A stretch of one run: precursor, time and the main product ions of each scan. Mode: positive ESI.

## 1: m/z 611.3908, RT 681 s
# Product m/z  Abund
87.0441  10
90.9843  2
100.0922  2
145.0882  3
200.1265  5
203.1312  2
210.1241  2
216.8587  2
218.1874  2
229.1395  2
297.2060  4
301.1548  2
319.1769  2
339.9356  2
341.1973  3
416.9850  2
423.7012  2
478.7060  2
535.7996  2
546.1832  2
573.3618  2
578.8324  3
591.3525  2
596.9437  2
604.2648  2
608.8183  2
608.9096  20
609.4072  11
611.3895  100

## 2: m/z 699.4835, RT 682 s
# Product m/z  Abund
80.9491  2
82.9447  2
87.0444  2
117.0901  7
175.1348  2
223.1438  2
234.1803  2
262.1980  2
331.2352  2
374.2475  2
397.3496  2
417.0213  2
445.1214  2
472.2780  2
621.3113  2
654.2650  2
655.1387  2
669.4291  2
679.4321  2
688.9583  2
697.0067  17
697.5015  10
699.4764  100

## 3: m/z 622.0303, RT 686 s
# Product m/z  Abund
87.0529  3
146.0778  2
204.9702  2
209.0878  2
227.9904  2
236.9922  1
243.9407  3
245.9420  2
248.9153  2
254.9264  2
282.1933  2
287.9570  2
289.9425  5
290.9270  5
305.8732  3
307.1980  1
331.9564  3
340.7551  2
351.9604  2
393.9739  3
403.0817  2
413.9902  5
456.0015  2
456.0558  2
456.9890  2
475.9944  4
477.9918  3
537.5041  2
540.0081  12
541.0050  2
558.0200  7
558.8218  2
571.0108  2
573.4042  1
619.3738  8
622.0284  100

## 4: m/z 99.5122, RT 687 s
# Product m/z  Abund
88.0044  45
97.0101  100
98.0068  21
99.5123  86

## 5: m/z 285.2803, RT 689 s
# Product m/z  Abund
83.0844  7
85.1074  10
88.0445  7
95.0842  7
99.1172  5
101.0929  5
103.0734  7
111.1159  7
114.1373  8
115.9614  7
118.9675  5
125.0234  6
125.1337  7
129.0900  5
135.1155  9
136.1237  7
139.1140  5
139.1435  15
147.0698  7
173.1579  7
195.0224  8
198.8669  5
210.8848  15
213.8753  7
232.8540  6
233.8952  8
243.2883  5
256.8910  7
261.8924  23
262.8956  13
279.8988  6
281.9037  6
285.2815  100

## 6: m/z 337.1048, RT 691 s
# Product m/z  Abund
101.0206  5
161.1306  6
162.9151  6
168.0034  5
169.8168  2
181.2012  8
230.1557  5
244.8416  3
249.2227  4
291.0878  6
295.9301  5
298.3103  100
299.0002  4
299.3206  6
300.3171  3
301.1288  4
308.8934  4
319.3324  4
326.9102  4
335.2259  10
337.1040  67

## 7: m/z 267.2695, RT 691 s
# Product m/z  Abund
83.0858  77
84.0812  68
113.1359  77
127.1402  61
174.9919  45
182.9426  100
184.9393  68
185.9546  61
193.9581  55
200.2046  77
221.1536  81
234.0261  97
261.9327  97

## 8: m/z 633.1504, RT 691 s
# Product m/z  Abund
81.0307  4
87.0452  4
151.0301  3
187.9821  2
223.0652  3
224.0616  3
225.0436  5
227.0391  2
235.0137  2
268.9877  3
284.8163  2
285.0114  3
287.0025  3
287.0255  2
299.0135  2
299.0548  6
301.0597  5
355.0801  3
355.1716  2
356.0680  2
357.0717  12
358.0577  3
360.0351  4
361.0266  2
362.0276  3
371.1029  5
372.1065  5
373.1000  9
374.1134  6
399.2324  2
445.1168  4
447.1197  3
591.0125  5
629.4420  2
631.4100  3
633.1475  100

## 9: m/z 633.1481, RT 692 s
# Product m/z  Abund
87.0431  17
145.0894  5
149.0429  7
172.0949  4
200.1246  4
203.1316  5
207.0299  6
224.0638  3
225.0443  10
225.0657  7
227.0054  4
255.1413  4
259.1663  4
267.0091  4
270.0126  4
275.2289  4
280.0319  4
285.0141  6
286.2917  3
287.0107  4
348.1038  4
357.0750  13
357.1837  4
361.0193  9
369.8517  4
371.1075  15
372.0325  4
373.0949  17
374.1042  5
446.1096  4
447.1196  6
447.2485  5
448.1199  5
552.9332  4
582.3892  5
633.1529  100

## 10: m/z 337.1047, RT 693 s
# Product m/z  Abund
80.9482  5
81.0692  4
85.0955  5
97.1001  5
139.0047  3
230.9060  3
256.2682  3
271.1952  5
280.2339  4
289.0142  2
294.8989  5
298.3114  100
299.3170  18
308.9006  9
311.1937  4
311.8428  4
316.2950  3
319.2767  3
323.1635  3
335.1830  5
335.2835  3
337.1066  46

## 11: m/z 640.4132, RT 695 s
# Product m/z  Abund
87.0433  8
101.0570  2
121.1020  1
137.1365  1
162.0776  2
206.1458  2
229.1414  3
239.1594  2
309.3241  1
311.3027  2
338.1798  2
341.2087  2
342.7681  1
424.7159  1
533.3178  2
585.7463  1
588.3716  3
593.9226  2
598.0320  2
602.2187  2
617.3759  2
617.4031  2
617.9176  3
621.4978  1
625.4194  2
637.4299  2
637.9308  13
638.4420  11
638.8779  2
640.4112  100

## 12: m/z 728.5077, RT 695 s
# Product m/z  Abund
126.0211  2
133.0865  2
146.1168  2
157.1032  2
169.9830  2
175.1278  2
184.0751  4
184.8877  1
186.1218  2
193.1634  1
202.0982  2
215.1460  4
313.1974  2
324.7410  2
337.2511  2
457.2080  2
462.2635  3
480.2710  2
528.5519  1
685.4507  2
718.0107  5
719.6129  2
721.6722  2
722.8170  1
725.2328  2
726.0146  7
726.5190  11
728.4991  100

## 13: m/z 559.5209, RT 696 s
# Product m/z  Abund
87.0398  4
99.0813  4
117.0904  3
138.0546  2
175.1283  2
184.0732  2
184.8905  2
208.9770  2
243.0533  4
259.9056  2
261.0076  2
266.2750  2
268.9162  3
274.8439  3
289.0871  2
322.7929  2
352.7933  2
369.2367  2
405.7535  2
414.9107  2
472.1714  2
475.2820  2
505.6645  2
507.8377  2
515.3415  3
519.3181  2
531.3315  2
535.7531  2
554.4073  2
556.3689  2
557.6592  2
559.5176  100

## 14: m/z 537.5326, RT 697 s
# Product m/z  Abund
117.0909  1
133.1065  1
135.0057  2
176.0650  2
176.9786  3
184.0689  1
184.8846  2
233.1733  2
254.2501  2
258.1624  2
261.1814  2
281.3014  7
282.1842  1
282.2199  1
282.2797  100
282.6994  2
283.2907  15
284.0542  1
284.2836  1
288.9929  2
291.2072  3
299.3065  26
300.3043  2
316.9988  1
327.3347  2
372.9218  1
442.8553  1
450.1795  1
460.4954  1
463.1674  2
473.1091  1
478.3577  1
492.5490  1
497.2773  3
521.4207  2
537.5364  74

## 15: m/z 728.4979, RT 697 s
# Product m/z  Abund
117.0909  3
173.1340  2
184.0712  6
186.1209  2
199.1470  2
233.1745  3
302.2209  4
368.0683  2
371.2240  2
413.3159  2
430.2878  2
447.2874  3
462.2752  3
464.2621  2
480.2724  2
521.7694  2
557.7906  2
587.1724  2
630.4338  2
657.3913  2
704.1078  2
713.2022  2
720.8841  2
721.6541  2
725.1158  3
725.1717  3
725.5173  3
726.0433  8
726.3259  2
726.5234  7
728.4982  100

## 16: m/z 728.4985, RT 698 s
# Product m/z  Abund
101.0966  4
115.9661  3
184.0750  10
231.0904  4
233.1716  4
331.2319  5
337.2589  6
447.2980  5
462.2637  4
462.2932  5
463.2669  3
480.2785  6
520.7511  3
533.3773  3
628.8787  3
640.9144  3
642.8685  4
647.8235  2
677.4515  3
685.3928  3
689.7853  3
717.5043  3
725.0150  4
725.1622  3
725.4954  8
726.0204  14
726.5317  10
726.7968  3
728.4990  100

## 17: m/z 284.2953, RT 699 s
# Product m/z  Abund
84.9098  17
97.0965  7
103.0755  13
107.0870  16
115.9635  8
132.0051  15
169.9854  11
210.8820  9
220.0070  12
226.8684  8
233.8964  17
235.8934  8
238.8803  13
240.2642  7
242.0226  9
242.2825  7
247.2447  18
253.8985  13
256.0815  11
261.8716  9
261.8957  21
262.8945  11
265.2546  13
275.1723  17
277.8633  11
279.8695  11
279.9077  24
284.2930  100

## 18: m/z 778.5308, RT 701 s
# Product m/z  Abund
101.0959  5
118.0977  5
123.0768  5
126.0243  47
131.0872  5
149.1082  5
160.1170  5
175.1502  5
184.0733  19
187.1479  10
208.0666  7
260.1819  5
314.1381  5
319.2468  9
337.2555  14
338.2566  7
355.2281  6
355.2639  12
356.2617  8
462.2066  6
462.2650  34
463.2764  12
480.1573  5
480.2808  100
481.1927  6
481.2844  31
482.2842  12
498.2837  14
499.2907  5
603.3766  5
693.9904  10
756.5574  7
757.4993  5
757.5464  6
758.4952  9
774.5612  5

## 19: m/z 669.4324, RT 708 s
# Product m/z  Abund
85.0680  2
87.0432  7
111.1169  2
135.0028  2
193.1609  1
229.1461  2
241.1283  2
245.1506  2
261.2242  2
284.8506  2
353.2504  5
355.2687  6
371.2574  3
423.1810  2
426.1620  2
473.2901  2
515.3096  2
525.0721  2
547.3882  2
598.6975  2
646.4244  2
646.9437  2
651.5007  3
652.5095  2
666.7694  5
666.9538  19
667.1054  7
667.4576  15
669.4315  100

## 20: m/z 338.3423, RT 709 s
# Product m/z  Abund
83.0834  22
125.0992  13
125.9598  7
129.1215  8
135.0477  14
142.1246  10
149.1314  10
154.1293  7
155.1803  5
167.1399  23
184.0740  14
185.1676  13
208.9200  11
235.1949  10
237.2163  7
241.8820  8
254.2438  11
254.2876  26
255.9659  10
256.8966  10
268.2576  10
278.8063  7
283.1617  9
284.9009  14
295.1435  13
299.1106  11
299.1419  7
308.0676  14
310.2053  8
321.3178  18
324.2489  11
326.8997  9
336.1276  9
336.3086  7
338.3460  100

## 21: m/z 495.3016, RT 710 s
# Product m/z  Abund
80.9520  2
81.0313  2
85.0842  2
152.1167  1
168.9791  2
173.0522  2
180.9460  1
184.0725  4
189.1266  2
190.9042  2
204.1562  2
219.0636  2
221.2250  2
239.0924  1
267.1050  1
301.1804  1
307.0805  2
326.8259  2
326.9742  2
330.1177  1
341.9955  2
342.3019  2
343.1976  1
358.7802  2
428.8053  1
433.7185  1
448.1060  1
452.1456  1
475.3038  1
482.4326  2
493.3789  2
493.4105  1
493.4529  1
493.5421  5
493.7550  1
495.3002  100

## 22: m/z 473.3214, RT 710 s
# Product m/z  Abund
87.0264  7
107.9650  5
115.0392  3
147.1032  5
172.0157  5
179.0483  4
196.8671  6
197.0137  6
249.0408  5
249.0672  41
251.0692  6
284.8167  9
304.9854  6
305.0769  4
305.1304  55
306.1293  4
307.1420  10
361.0965  3
361.1965  100
362.1928  13
363.2116  5
364.1691  5
387.1081  6
397.0844  4
409.0290  5
417.1833  7
417.2522  49
418.2126  5
418.2706  6
425.1908  3
427.2697  4
457.4677  5
459.4014  4
471.2851  4
471.3282  33
473.3174  90

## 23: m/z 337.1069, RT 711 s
# Product m/z  Abund
109.1054  6
111.1143  7
125.0982  5
177.0874  5
200.0482  7
210.1814  4
220.8716  4
231.8625  6
238.8710  7
238.8967  11
258.8564  8
299.3178  6
303.3058  5
308.8691  6
314.7814  4
315.2459  10
319.2452  8
324.2593  8
335.2188  8
335.2413  9
335.2953  7
337.1041  100

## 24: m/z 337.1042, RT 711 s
# Product m/z  Abund
79.0436  10
114.0939  21
135.1246  11
137.1341  9
138.9021  5
155.9450  9
181.1582  18
200.0881  12
205.0193  10
217.0735  10
231.0428  9
234.9084  12
238.8748  7
247.0231  7
256.9479  7
263.2396  7
290.8960  8
294.9017  14
312.9083  6
319.3318  10
321.3068  14
327.7391  8
337.1068  100

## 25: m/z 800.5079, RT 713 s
# Product m/z  Abund
131.0836  8
148.0022  75
149.0043  9
184.0751  12
184.8929  11
186.9067  9
190.8802  8
241.1794  8
338.2426  9
351.7369  9
374.2596  9
395.3021  10
396.2525  10
400.8191  8
461.9001  9
482.2840  18
484.2460  12
491.3116  8
502.2594  57
503.2667  29
504.2718  9
520.2820  54
521.2750  9
522.2910  8
538.2784  17
545.6279  11
632.7634  8
637.5052  8
670.4315  9
675.4865  30
676.5009  9
677.4982  9
687.2399  8
797.4480  11
798.5046  15
800.5053  100

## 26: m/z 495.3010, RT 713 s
# Product m/z  Abund
125.1171  34
138.0896  44
162.9151  50
164.9255  26
166.9793  27
179.0383  45
184.0735  69
190.9036  29
191.0332  24
193.1406  26
203.1283  53
258.8367  39
282.2378  31
284.1588  32
291.2190  24
301.1580  23
313.1875  29
351.2394  18
351.8035  23
357.9906  47
367.1185  29
367.3540  45
369.8496  26
374.8770  21
403.8940  23
414.6700  21
462.3116  27
466.3623  35
469.9462  31
490.9102  24
492.3527  32
493.2201  18
493.5543  94
495.2983  100

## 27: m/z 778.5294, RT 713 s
# Product m/z  Abund
87.0439  3
117.0874  3
126.0227  31
145.1015  3
161.1325  6
175.1097  3
177.1297  5
184.0764  3
210.0607  4
223.1481  6
239.1775  4
319.2425  4
320.2411  3
325.2498  3
335.2451  3
337.2514  16
338.2589  5
355.2590  7
450.2434  3
462.1851  3
462.2715  34
463.2696  8
464.2686  7
480.1830  3
480.2788  100
481.2818  32
482.2942  10
483.2823  4
496.2705  5
498.2920  21
499.2971  5
693.9885  5
760.5057  5
774.5164  6
775.5087  4
776.5040  3

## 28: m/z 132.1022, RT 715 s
# Product m/z  Abund
80.9305  13
86.0942  80
88.9966  39
92.9478  12
101.0087  11
108.9943  19
111.0206  70
115.9641  15
117.9583  13
120.0264  19
120.9645  14
132.1050  100

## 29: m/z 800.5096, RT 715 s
# Product m/z  Abund
115.9640  7
120.0870  9
147.9804  12
148.0037  63
177.0966  11
177.1231  8
184.0727  8
209.0256  8
292.2214  8
319.2377  9
322.9709  9
327.2878  13
377.2754  8
384.1959  11
396.2792  9
463.2714  13
484.2494  11
496.3737  13
502.1506  8
502.2650  55
503.2338  10
503.2747  19
520.2749  63
538.2859  29
543.2566  16
595.8427  9
673.4919  10
674.4988  13
675.4963  15
676.5009  14
698.4640  8
706.4932  9
782.5008  9
797.4597  10
798.4589  11
800.5140  100

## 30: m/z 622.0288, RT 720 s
# Product m/z  Abund
81.0323  2
107.9706  3
115.0643  2
125.9906  4
133.0856  2
167.9348  2
227.9935  2
243.9399  2
245.9398  5
247.9358  3
252.9296  2
260.9663  2
267.9413  3
268.9843  2
274.9327  2
287.9555  3
288.9278  2
289.9493  6
290.0021  2
331.9591  2
393.9688  6
415.9355  2
476.0006  2
477.9598  2
477.9969  2
486.0536  2
540.0093  10
558.0133  2
561.2663  2
578.5623  2
618.4095  8
619.3578  7
619.4050  5
620.3553  4
620.4011  2
622.0309  100

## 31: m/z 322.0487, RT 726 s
# Product m/z  Abund
83.0217  16
134.0171  8
190.9880  12
199.9552  6
201.0067  8
215.0251  13
227.9910  12
230.0035  8
237.2841  12
248.0146  8
248.1862  18
260.0245  8
275.9518  8
277.9984  11
278.0234  19
279.0294  9
279.9578  12
281.1268  12
308.0319  70
309.0108  17
322.0519  100

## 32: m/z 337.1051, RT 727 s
# Product m/z  Abund
149.1318  11
184.8888  12
192.9623  9
209.0732  18
212.0596  14
230.8846  12
235.2445  16
254.8549  12
288.9136  28
294.8999  8
296.8873  17
299.1629  16
304.1060  14
308.9820  14
319.2847  12
322.2487  12
335.0631  11
335.1665  16
335.2192  12
335.2545  22
335.2982  16
337.1025  100

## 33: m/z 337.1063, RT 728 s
# Product m/z  Abund
83.0853  32
88.0750  25
89.8930  13
114.0928  26
150.9981  13
153.1321  23
153.1631  23
177.1666  31
184.8861  30
187.0084  23
233.8760  17
236.8861  19
242.8491  34
268.8873  15
277.1437  17
289.1795  21
294.9047  19
309.8954  20
313.9120  19
334.8920  22
335.2182  34
335.3224  15
337.1087  100

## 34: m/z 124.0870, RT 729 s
# Product m/z  Abund
115.9627  11
124.0872  100

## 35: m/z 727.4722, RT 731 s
# Product m/z  Abund
87.0445  6
138.9075  1
184.0769  2
203.1266  2
258.1590  4
287.1848  2
307.1973  1
552.3197  1
626.3188  1
648.1213  1
675.9498  2
681.4781  2
685.4391  49
686.4436  22
687.4355  5
688.4116  2
704.4808  5
704.9705  8
705.4717  2
706.4737  1
719.5053  1
724.8287  1
724.9977  18
725.4412  1
725.4985  10
725.8593  2
727.4754  100

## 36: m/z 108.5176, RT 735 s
# Product m/z  Abund
97.0117  84
98.0132  100

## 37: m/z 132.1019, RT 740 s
# Product m/z  Abund
86.0975  47
88.0027  9
89.0000  9
93.0012  10
97.0091  14
98.0080  9
106.0122  5
108.9492  4
111.0208  13
115.9576  17
116.9712  14
120.0242  8
132.1007  100

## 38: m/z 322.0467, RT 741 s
# Product m/z  Abund
111.1129  12
140.0660  8
156.9822  10
167.0178  10
193.0914  6
193.2003  9
203.1849  8
208.8873  11
215.9846  6
238.8811  9
248.8808  8
259.8529  12
260.0044  7
273.9354  12
276.9232  8
278.0226  42
283.3128  7
303.9211  14
308.0316  58
320.1267  7
322.0512  100

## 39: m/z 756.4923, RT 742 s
# Product m/z  Abund
86.0988  1
87.0448  7
184.0738  10
185.0732  3
200.1191  4
203.1238  1
229.1415  2
241.0952  1
258.1697  2
337.1018  1
392.8183  1
441.2973  1
442.2995  1
650.1032  1
669.4970  1
704.4747  2
705.4683  1
733.4962  5
733.5568  1
733.9851  3
734.5078  2
752.5464  2
754.0159  10
754.4529  1
754.5219  11
756.4946  100

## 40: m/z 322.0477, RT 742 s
# Product m/z  Abund
153.9839  21
189.9886  8
190.9017  12
198.9757  10
201.0001  14
201.0190  8
214.9855  7
215.0361  10
215.9872  6
219.0369  9
225.0968  10
227.9805  17
228.9070  8
229.9963  6
245.9559  8
249.0438  9
260.0750  4
274.1261  7
278.0125  6
290.0189  14
297.8955  7
308.0303  21
320.1256  10
320.2538  7
322.0470  100

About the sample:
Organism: Mus musculus
Acquired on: maXis
Sample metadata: treatment: saline, Streptococcus; material: liver
Title: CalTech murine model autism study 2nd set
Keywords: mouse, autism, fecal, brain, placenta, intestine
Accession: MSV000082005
